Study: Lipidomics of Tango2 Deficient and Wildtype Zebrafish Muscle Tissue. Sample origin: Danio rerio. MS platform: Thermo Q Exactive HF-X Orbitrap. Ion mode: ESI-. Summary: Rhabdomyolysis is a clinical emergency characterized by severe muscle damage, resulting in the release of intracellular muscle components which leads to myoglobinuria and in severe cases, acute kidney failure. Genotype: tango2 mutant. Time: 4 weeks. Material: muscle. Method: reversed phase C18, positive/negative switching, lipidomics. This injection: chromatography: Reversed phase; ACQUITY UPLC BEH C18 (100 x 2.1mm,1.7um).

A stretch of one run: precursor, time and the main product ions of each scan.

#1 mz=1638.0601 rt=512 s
peakList <- data.frame(m_z = c(122.032, 140.011, 215.167, 215.193, 215.510, 283.241, 327.234, 1496.688),
  int = c(77, 108, 238, 999, 83, 340, 826, 103))

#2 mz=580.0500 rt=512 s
peakList <- data.frame(m_z = c(59.013, 69.923, 181.122, 215.175, 272.888, 301.705, 367.035, 465.407, 469.707, 491.049, 559.037, 560.044, 580.050),
  int = c(17, 8, 7, 123, 8, 14, 96, 8, 8, 26, 19, 20, 999))

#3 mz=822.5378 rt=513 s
peakList <- data.frame(m_z = c(60.926, 60.929, 78.958, 138.990, 197.244, 224.069, 227.202, 237.856, 253.218, 277.218, 279.234, 283.244, 301.219, 315.234, 327.234, 701.883, 729.603, 769.688),
  int = c(250, 105, 276, 98, 118, 141, 999, 108, 434, 486, 131, 251, 366, 310, 728, 180, 114, 135))

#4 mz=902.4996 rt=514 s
peakList <- data.frame(m_z = c(78.958, 88.985, 140.011, 196.040, 283.244, 307.228, 327.233, 431.030, 701.627),
  int = c(165, 74, 215, 119, 487, 218, 999, 83, 118))

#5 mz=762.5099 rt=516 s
peakList <- data.frame(m_z = c(60.935, 60.938, 61.987, 78.958, 168.043, 184.964, 224.070, 227.201, 253.218, 277.219, 279.234, 283.245, 301.218, 301.714, 327.233, 413.703, 711.419, 711.556),
  int = c(83, 56, 243, 128, 120, 41, 94, 999, 143, 268, 39, 187, 119, 88, 232, 44, 56, 101))

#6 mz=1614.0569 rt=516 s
peakList <- data.frame(m_z = c(140.011, 196.037, 219.009, 229.195, 283.244, 313.988, 327.233, 355.027, 391.887, 524.278, 698.312, 758.177, 771.349, 806.762, 826.371, 1460.300),
  int = c(105, 132, 398, 92, 469, 82, 999, 91, 83, 107, 105, 115, 101, 95, 87, 103))

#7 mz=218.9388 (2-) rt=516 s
peakList <- data.frame(m_z = c(60.580, 132.990, 135.024, 142.898, 152.995, 154.993, 157.885, 160.841, 170.987, 171.006, 174.989, 175.037, 178.993, 179.011, 190.992, 198.983, 199.000, 199.019),
  int = c(172, 224, 100, 108, 136, 203, 96, 313, 286, 136, 999, 255, 528, 128, 348, 451, 751, 152))

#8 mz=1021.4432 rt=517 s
peakList <- data.frame(m_z = c(78.958, 152.996, 179.893, 196.038, 196.895, 308.973, 472.930, 543.185, 573.194, 712.542, 821.965, 1003.195),
  int = c(582, 161, 160, 659, 137, 364, 143, 160, 999, 521, 146, 144))

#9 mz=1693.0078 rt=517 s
peakList <- data.frame(m_z = c(134.319, 140.012, 150.495, 177.167, 196.038, 215.342, 223.311, 229.197, 241.010, 265.956, 283.244, 284.245, 327.234, 328.235, 524.280, 693.245, 834.513, 835.521),
  int = c(73, 148, 67, 72, 95, 999, 69, 97, 92, 78, 486, 150, 815, 209, 120, 83, 145, 108))

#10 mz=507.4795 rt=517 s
peakList <- data.frame(m_z = c(78.958, 140.011, 507.479),
  int = c(29, 32, 999))

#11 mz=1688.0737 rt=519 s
peakList <- data.frame(m_z = c(140.012, 247.348, 283.241, 301.710, 327.234, 475.753, 524.277, 702.570),
  int = c(201, 104, 469, 231, 999, 117, 172, 203))

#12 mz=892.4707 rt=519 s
peakList <- data.frame(m_z = c(112.985, 274.253, 283.244, 327.233, 438.249, 702.382, 702.500, 745.753),
  int = c(999, 231, 400, 651, 227, 308, 421, 269))

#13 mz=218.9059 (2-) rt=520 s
peakList <- data.frame(m_z = c(54.422, 60.928, 60.931, 132.990, 135.024, 154.992, 158.892, 170.988, 171.006, 174.990, 175.037, 178.993, 179.010, 189.337, 190.993, 198.982, 199.000),
  int = c(106, 215, 160, 281, 173, 132, 146, 399, 107, 999, 264, 645, 173, 113, 381, 414, 806))

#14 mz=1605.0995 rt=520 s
peakList <- data.frame(m_z = c(115.405, 124.664, 125.753, 173.941, 234.415, 277.217, 278.218, 279.202, 279.233, 280.235, 301.653, 556.095, 711.779, 764.531, 765.533),
  int = c(58, 71, 69, 55, 55, 459, 114, 77, 999, 258, 263, 64, 107, 99, 122))

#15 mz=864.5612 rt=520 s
peakList <- data.frame(m_z = c(60.927, 109.900, 141.149, 213.016, 214.017, 258.989, 301.703, 471.462, 574.506, 702.459),
  int = c(911, 276, 290, 419, 359, 278, 999, 348, 352, 671))

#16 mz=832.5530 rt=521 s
peakList <- data.frame(m_z = c(60.937, 67.017, 75.103, 78.958, 129.084, 152.995, 203.936, 239.812, 241.012, 255.234, 256.237, 269.206, 277.218, 283.244, 301.708, 327.233, 462.302, 711.444),
  int = c(321, 150, 128, 501, 133, 266, 143, 141, 359, 240, 180, 155, 302, 490, 471, 999, 346, 369))

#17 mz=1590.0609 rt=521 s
peakList <- data.frame(m_z = c(114.948, 124.047, 156.733, 163.436, 196.036, 263.783, 283.242, 303.233, 327.235, 373.325, 702.780),
  int = c(188, 163, 202, 209, 218, 203, 357, 934, 999, 208, 288))

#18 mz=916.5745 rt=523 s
peakList <- data.frame(m_z = c(78.958, 107.109, 112.985, 283.246, 321.244, 327.234, 340.699, 702.361),
  int = c(151, 137, 324, 299, 999, 507, 153, 185))

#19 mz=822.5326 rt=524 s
peakList <- data.frame(m_z = c(60.925, 60.928, 78.958, 168.042, 224.069, 227.202, 253.218, 277.216, 283.244, 301.218, 301.709, 327.232, 701.401, 768.708),
  int = c(220, 381, 206, 288, 252, 999, 609, 164, 389, 620, 360, 851, 227, 167))

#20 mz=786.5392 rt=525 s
peakList <- data.frame(m_z = c(60.930, 78.958, 140.012, 168.042, 185.045, 205.012, 239.203, 241.218, 265.219, 277.218, 279.234, 301.709, 303.234, 329.249, 701.635, 726.509),
  int = c(94, 87, 74, 45, 36, 33, 71, 732, 40, 999, 72, 69, 146, 354, 63, 57))

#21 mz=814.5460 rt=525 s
peakList <- data.frame(m_z = c(59.013, 60.932, 78.958, 168.042, 178.818, 224.070, 257.230, 259.245, 277.218, 279.234, 301.217, 303.233, 305.249, 327.237, 337.392, 559.719, 701.633),
  int = c(79, 129, 277, 199, 74, 154, 144, 96, 480, 937, 501, 999, 675, 88, 66, 59, 87))

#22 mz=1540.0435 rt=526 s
peakList <- data.frame(m_z = c(229.243, 250.769, 257.225, 277.215, 279.230, 301.215, 301.709, 303.233, 431.629, 702.182, 760.506),
  int = c(227, 256, 270, 484, 747, 705, 496, 999, 243, 344, 261))

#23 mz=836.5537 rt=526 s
peakList <- data.frame(m_z = c(59.013, 60.931, 78.958, 128.851, 140.011, 168.043, 224.070, 257.227, 265.218, 267.234, 279.234, 289.219, 301.217, 327.232, 328.237, 408.351, 701.929, 776.533),
  int = c(127, 293, 234, 102, 140, 101, 142, 229, 142, 999, 108, 129, 963, 161, 179, 99, 163, 104))

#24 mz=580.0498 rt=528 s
peakList <- data.frame(m_z = c(59.013, 215.172, 256.790, 269.988, 367.035, 471.020, 491.048, 559.034, 560.048, 561.943, 580.050),
  int = c(9, 122, 8, 9, 97, 10, 18, 23, 16, 8, 999))

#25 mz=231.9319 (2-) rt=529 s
peakList <- data.frame(m_z = c(84.938, 99.925, 100.933, 113.941, 115.920, 116.928, 127.870, 129.936, 141.935, 142.943, 143.951, 144.923, 147.947, 157.931, 175.941, 186.934, 187.942, 218.924),
  int = c(252, 956, 357, 114, 597, 586, 123, 336, 92, 392, 578, 272, 136, 175, 999, 531, 714, 91))

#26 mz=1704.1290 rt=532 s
peakList <- data.frame(m_z = c(132.963, 133.911, 196.341, 251.150, 254.321, 279.233, 280.770, 283.242, 301.649, 320.014, 327.233, 329.245, 712.597, 715.833, 726.223, 814.550, 1066.276, 1406.323),
  int = c(64, 63, 63, 67, 65, 999, 67, 159, 125, 68, 434, 110, 270, 71, 69, 272, 70, 81))

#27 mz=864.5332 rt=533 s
peakList <- data.frame(m_z = c(60.933, 72.993, 82.113, 83.002, 137.862, 213.015, 227.945, 348.744, 455.682, 702.146),
  int = c(999, 351, 320, 386, 378, 516, 512, 425, 442, 595))

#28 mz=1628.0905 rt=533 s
peakList <- data.frame(m_z = c(174.881, 255.234, 275.202, 279.231, 283.242, 295.952, 327.231, 329.247, 597.095, 701.651, 738.518, 776.434, 814.545),
  int = c(182, 999, 945, 903, 252, 203, 644, 203, 204, 334, 254, 233, 261))

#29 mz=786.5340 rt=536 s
peakList <- data.frame(m_z = c(59.013, 60.933, 78.958, 99.038, 140.011, 187.972, 190.245, 196.038, 241.217, 277.217, 301.216, 303.233, 305.249, 701.835),
  int = c(101, 133, 175, 55, 121, 55, 53, 67, 999, 849, 354, 875, 400, 115))

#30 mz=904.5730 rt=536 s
peakList <- data.frame(m_z = c(257.228, 301.218, 327.234, 329.250, 335.260, 464.676, 702.491),
  int = c(187, 983, 133, 167, 999, 98, 139))

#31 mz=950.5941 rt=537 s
peakList <- data.frame(m_z = c(78.958, 283.244, 327.233, 355.266, 580.339, 711.289, 783.576),
  int = c(318, 683, 999, 623, 249, 570, 215))

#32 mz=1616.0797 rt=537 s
peakList <- data.frame(m_z = c(118.730, 140.012, 146.440, 196.038, 241.218, 277.216, 279.232, 283.243, 301.216, 303.233, 305.247, 327.234, 329.246, 387.787, 404.201, 711.396, 714.229, 1161.284),
  int = c(205, 207, 193, 191, 247, 306, 281, 390, 311, 999, 302, 898, 562, 193, 177, 674, 192, 217))

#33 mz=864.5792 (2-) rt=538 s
peakList <- data.frame(m_z = c(166.901, 327.231, 368.015, 413.066, 435.021, 436.027, 683.044, 701.389, 705.727, 1104.701),
  int = c(436, 892, 634, 456, 999, 721, 590, 771, 497, 454))

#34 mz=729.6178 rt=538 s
peakList <- data.frame(m_z = c(60.927, 60.930, 70.914, 221.018, 317.003, 701.424),
  int = c(999, 931, 565, 627, 748, 756))

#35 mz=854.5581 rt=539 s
peakList <- data.frame(m_z = c(60.932, 61.987, 78.958, 118.141, 152.995, 224.067, 279.234, 303.233, 307.229, 471.274, 702.344),
  int = c(147, 146, 86, 48, 64, 85, 999, 161, 453, 51, 101))

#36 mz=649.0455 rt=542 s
peakList <- data.frame(m_z = c(60.929, 213.015, 327.005, 347.014, 367.016, 387.025, 434.031, 435.023, 521.018, 580.048, 629.037, 649.046),
  int = c(36, 34, 15, 21, 19, 28, 18, 173, 20, 19, 29, 999))

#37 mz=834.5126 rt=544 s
peakList <- data.frame(m_z = c(59.013, 60.931, 78.958, 140.011, 196.037, 203.115, 283.242, 301.217, 303.234, 327.234, 329.246, 339.975, 485.402, 494.204, 775.227),
  int = c(128, 194, 243, 234, 106, 112, 599, 270, 182, 999, 159, 96, 126, 112, 100))

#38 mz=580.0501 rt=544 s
peakList <- data.frame(m_z = c(53.020, 54.051, 59.013, 60.932, 139.835, 310.685, 367.037, 394.297, 491.045, 540.035, 559.037, 560.045, 580.050),
  int = c(7, 6, 9, 16, 7, 7, 71, 10, 16, 8, 20, 18, 999))

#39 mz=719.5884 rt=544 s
peakList <- data.frame(m_z = c(60.927, 60.930, 78.958, 168.042, 257.228, 301.218, 340.788, 366.802, 413.492, 417.054, 517.229, 659.515, 702.607, 710.708),
  int = c(489, 999, 981, 702, 419, 977, 435, 426, 387, 410, 412, 506, 541, 506))

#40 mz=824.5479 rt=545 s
peakList <- data.frame(m_z = c(60.931, 60.934, 78.958, 253.217, 255.235, 257.229, 275.204, 277.219, 279.234, 281.249, 301.219, 301.710, 303.234, 362.007, 702.626),
  int = c(210, 295, 192, 599, 783, 157, 735, 562, 553, 531, 667, 237, 999, 166, 284))

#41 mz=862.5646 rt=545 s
peakList <- data.frame(m_z = c(60.933, 90.918, 213.014, 399.057, 418.778, 484.306, 702.149, 702.263),
  int = c(999, 371, 953, 365, 382, 402, 500, 519))

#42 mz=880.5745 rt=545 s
peakList <- data.frame(m_z = c(78.958, 112.984, 152.995, 168.043, 186.139, 186.159, 277.218, 285.257, 327.232, 329.248, 335.260, 465.240, 702.658, 871.346),
  int = c(302, 58, 425, 44, 41, 43, 999, 61, 84, 222, 450, 63, 60, 58))

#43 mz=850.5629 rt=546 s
peakList <- data.frame(m_z = c(60.931, 60.934, 67.911, 78.958, 168.044, 235.954, 253.218, 275.204, 275.279, 277.219, 279.233, 303.233, 305.249, 307.266, 329.250, 702.266),
  int = c(109, 131, 61, 132, 89, 62, 161, 79, 62, 127, 999, 809, 93, 113, 118, 114))

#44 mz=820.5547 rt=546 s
peakList <- data.frame(m_z = c(59.013, 60.933, 78.958, 152.996, 168.042, 231.071, 277.218, 281.250, 283.246, 301.704, 308.313, 327.235, 335.260, 450.298, 470.925, 571.550, 672.007, 702.397),
  int = c(42, 111, 114, 42, 43, 41, 999, 45, 65, 105, 43, 101, 522, 46, 42, 40, 43, 70))

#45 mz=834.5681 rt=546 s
peakList <- data.frame(m_z = c(59.013, 60.929, 78.958, 140.011, 197.968, 229.196, 283.242, 301.220, 327.234, 702.291, 733.120, 774.548),
  int = c(210, 237, 303, 133, 73, 83, 374, 115, 999, 115, 87, 113))

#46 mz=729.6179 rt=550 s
peakList <- data.frame(m_z = c(50.991, 60.932, 207.835, 266.109),
  int = c(355, 999, 382, 398))

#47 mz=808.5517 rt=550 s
peakList <- data.frame(m_z = c(60.939, 78.958, 191.169, 279.234, 283.245, 301.219, 305.306, 321.243, 327.234, 330.407, 438.302, 660.265, 690.252, 711.364, 741.435),
  int = c(119, 98, 46, 999, 79, 130, 50, 327, 177, 52, 62, 54, 47, 170, 53))

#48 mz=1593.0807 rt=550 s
peakList <- data.frame(m_z = c(140.011, 166.554, 196.039, 229.196, 244.260, 269.100, 279.233, 280.234, 303.233, 327.230, 328.236, 329.248, 702.547),
  int = c(132, 91, 139, 136, 107, 117, 999, 216, 115, 436, 146, 190, 197))

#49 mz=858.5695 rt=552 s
peakList <- data.frame(m_z = c(60.934, 78.958, 96.969, 152.995, 168.043, 223.002, 224.070, 241.012, 242.016, 255.234, 256.236, 257.227, 301.218, 303.234, 304.237, 349.275, 392.229, 701.535),
  int = c(158, 697, 180, 332, 89, 141, 138, 705, 138, 784, 475, 236, 879, 389, 297, 999, 111, 156))

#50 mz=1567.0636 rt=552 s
peakList <- data.frame(m_z = c(129.897, 140.011, 152.276, 196.038, 279.233, 280.235, 283.241, 284.243, 327.234, 328.235, 329.248, 437.208, 520.438, 710.488, 903.265),
  int = c(91, 187, 103, 109, 999, 252, 297, 134, 673, 194, 123, 98, 97, 323, 125))

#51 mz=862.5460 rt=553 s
peakList <- data.frame(m_z = c(60.931, 60.934, 124.844, 213.014, 253.974, 301.704, 429.963, 577.122, 579.528, 701.454),
  int = c(522, 772, 408, 624, 428, 999, 480, 401, 446, 695))

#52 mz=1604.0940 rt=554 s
peakList <- data.frame(m_z = c(120.588, 125.921, 146.415, 168.043, 224.070, 255.205, 255.233, 257.226, 301.218, 480.311, 547.143, 711.720, 711.849, 764.525, 1000.611, 1036.555, 1287.528),
  int = c(36, 34, 39, 101, 76, 65, 926, 149, 999, 87, 45, 118, 54, 421, 45, 42, 42))

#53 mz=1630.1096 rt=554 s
peakList <- data.frame(m_z = c(144.057, 158.788, 168.043, 224.069, 234.283, 255.210, 255.233, 257.228, 272.085, 279.234, 281.249, 301.218, 303.231, 701.687, 701.819, 764.533, 790.539, 1382.519),
  int = c(48, 38, 137, 91, 42, 47, 519, 215, 40, 90, 540, 999, 123, 57, 66, 174, 265, 45))

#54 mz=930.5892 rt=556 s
peakList <- data.frame(m_z = c(78.958, 87.924, 146.972, 168.043, 283.245, 316.237, 327.233, 335.259, 492.813, 702.851, 702.968),
  int = c(189, 93, 91, 117, 284, 89, 574, 999, 97, 144, 145))

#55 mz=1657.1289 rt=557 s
peakList <- data.frame(m_z = c(119.512, 126.852, 145.891, 168.043, 201.298, 219.004, 257.226, 280.654, 281.249, 282.250, 301.218, 302.219, 506.327, 790.543, 791.551, 993.375),
  int = c(82, 91, 78, 82, 91, 437, 187, 92, 999, 265, 822, 200, 94, 218, 186, 102))

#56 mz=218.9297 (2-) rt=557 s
peakList <- data.frame(m_z = c(60.934, 100.465, 118.251, 132.990, 152.996, 154.993, 158.893, 170.987, 171.003, 174.858, 174.990, 175.037, 178.993, 179.010, 190.993, 198.983, 199.000, 199.017),
  int = c(261, 92, 92, 216, 106, 171, 130, 295, 98, 90, 999, 189, 492, 100, 229, 445, 551, 131))

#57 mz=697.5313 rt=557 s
peakList <- data.frame(m_z = c(60.929, 78.958, 168.043, 697.531),
  int = c(64, 999, 786, 333))

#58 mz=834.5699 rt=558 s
peakList <- data.frame(m_z = c(60.929, 60.932, 78.958, 241.012, 255.231, 277.218, 281.250, 283.244, 327.233, 349.276, 464.315, 495.149, 616.588, 702.275, 722.285, 801.339),
  int = c(156, 233, 366, 180, 164, 747, 148, 530, 999, 400, 183, 140, 146, 225, 137, 147))

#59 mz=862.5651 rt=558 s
peakList <- data.frame(m_z = c(60.932, 60.935, 110.895, 213.014, 702.036, 702.158),
  int = c(706, 651, 337, 999, 478, 458))

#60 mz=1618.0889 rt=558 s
peakList <- data.frame(m_z = c(131.243, 140.012, 196.039, 283.242, 285.260, 301.216, 301.708, 301.985, 303.232, 305.248, 327.231, 329.248, 370.088, 577.493, 711.831, 711.975, 1238.206, 1522.174),
  int = c(192, 471, 257, 669, 239, 492, 762, 205, 417, 999, 883, 672, 248, 191, 439, 430, 247, 228))

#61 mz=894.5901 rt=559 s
peakList <- data.frame(m_z = c(78.958, 85.992, 89.024, 112.984, 118.859, 277.218, 277.251, 284.324, 301.707, 349.275, 531.976, 639.861, 674.256, 701.611),
  int = c(63, 41, 61, 188, 42, 999, 76, 43, 123, 546, 45, 42, 47, 83))

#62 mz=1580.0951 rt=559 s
peakList <- data.frame(m_z = c(126.609, 168.043, 195.768, 205.338, 251.202, 253.215, 255.205, 255.233, 257.226, 277.219, 279.231, 301.218, 360.088, 544.047, 710.659, 740.526, 764.527, 830.384),
  int = c(71, 81, 79, 71, 87, 81, 89, 999, 84, 311, 85, 413, 80, 72, 202, 93, 189, 74))

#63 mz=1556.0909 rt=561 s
peakList <- data.frame(m_z = c(173.609, 242.690, 253.216, 255.233, 277.218, 279.232, 322.937, 327.228, 337.014, 446.766, 701.885, 718.430, 740.527),
  int = c(41, 45, 80, 999, 703, 91, 52, 51, 46, 48, 49, 46, 329))

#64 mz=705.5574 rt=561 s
peakList <- data.frame(m_z = c(60.934, 78.958, 168.043, 705.556),
  int = c(42, 999, 766, 238))

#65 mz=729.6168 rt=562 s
peakList <- data.frame(m_z = c(60.934, 100.896, 241.218, 242.222, 279.235, 280.236, 318.372, 683.607, 701.205),
  int = c(448, 151, 999, 741, 482, 332, 174, 314, 274))

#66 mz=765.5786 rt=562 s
peakList <- data.frame(m_z = c(78.958, 168.043, 224.069, 255.233, 256.237, 277.218, 279.233, 281.249, 301.218, 302.221, 705.555),
  int = c(232, 216, 44, 183, 89, 221, 999, 273, 93, 75, 66))

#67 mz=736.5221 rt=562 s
peakList <- data.frame(m_z = c(60.941, 78.958, 140.011, 168.043, 213.186, 227.202, 241.218, 253.218, 255.233, 257.229, 275.202, 277.217, 279.235, 281.249, 301.218, 303.234, 676.493, 710.685),
  int = c(126, 200, 90, 129, 145, 999, 948, 145, 667, 110, 79, 108, 103, 82, 412, 251, 83, 173))

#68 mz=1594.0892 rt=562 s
peakList <- data.frame(m_z = c(137.320, 143.354, 218.903, 279.232, 283.242, 301.215, 303.232, 305.250, 327.233, 327.450, 329.246, 710.832, 812.523, 928.772, 1118.943),
  int = c(187, 186, 218, 370, 288, 584, 373, 999, 910, 205, 620, 566, 250, 249, 254))

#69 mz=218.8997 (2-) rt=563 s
peakList <- data.frame(m_z = c(60.932, 60.935, 84.787, 142.898, 142.992, 154.992, 170.987, 174.989, 175.037, 178.993, 179.009, 188.520, 190.993, 198.982, 199.000, 199.017, 199.523, 205.241),
  int = c(223, 130, 111, 106, 126, 171, 371, 999, 306, 666, 170, 109, 365, 480, 784, 151, 114, 129))

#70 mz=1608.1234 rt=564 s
peakList <- data.frame(m_z = c(168.043, 211.136, 220.570, 224.068, 255.231, 277.218, 278.219, 279.201, 279.233, 281.216, 281.249, 301.216, 305.248, 410.877, 520.794, 700.427, 702.146, 766.543),
  int = c(89, 37, 41, 75, 80, 999, 43, 50, 719, 65, 953, 54, 36, 36, 35, 39, 51, 411))

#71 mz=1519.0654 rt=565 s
peakList <- data.frame(m_z = c(126.341, 140.011, 196.038, 241.215, 253.218, 255.231, 277.217, 279.234, 280.234, 281.248, 301.216, 303.233, 304.235, 323.616, 650.633, 702.057, 762.518, 1059.763),
  int = c(77, 103, 117, 100, 89, 254, 187, 638, 199, 262, 244, 999, 193, 93, 108, 145, 112, 90))

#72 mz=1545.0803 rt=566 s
peakList <- data.frame(m_z = c(116.938, 140.011, 196.038, 241.217, 253.217, 255.234, 277.215, 279.233, 280.234, 281.250, 282.251, 301.218, 302.218, 303.234, 304.235, 329.247, 710.768, 762.511),
  int = c(85, 144, 103, 111, 105, 86, 237, 999, 240, 615, 140, 367, 93, 875, 276, 113, 272, 119))

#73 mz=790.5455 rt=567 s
peakList <- data.frame(m_z = c(59.013, 60.934, 78.958, 168.042, 224.070, 253.218, 255.233, 277.217, 279.232, 280.237, 281.249, 283.243, 301.218, 304.716, 327.232, 329.250, 480.307),
  int = c(51, 79, 107, 118, 71, 69, 999, 178, 36, 50, 205, 132, 96, 31, 244, 38, 40))

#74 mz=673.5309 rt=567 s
peakList <- data.frame(m_z = c(78.958, 168.043, 673.530),
  int = c(999, 872, 457))
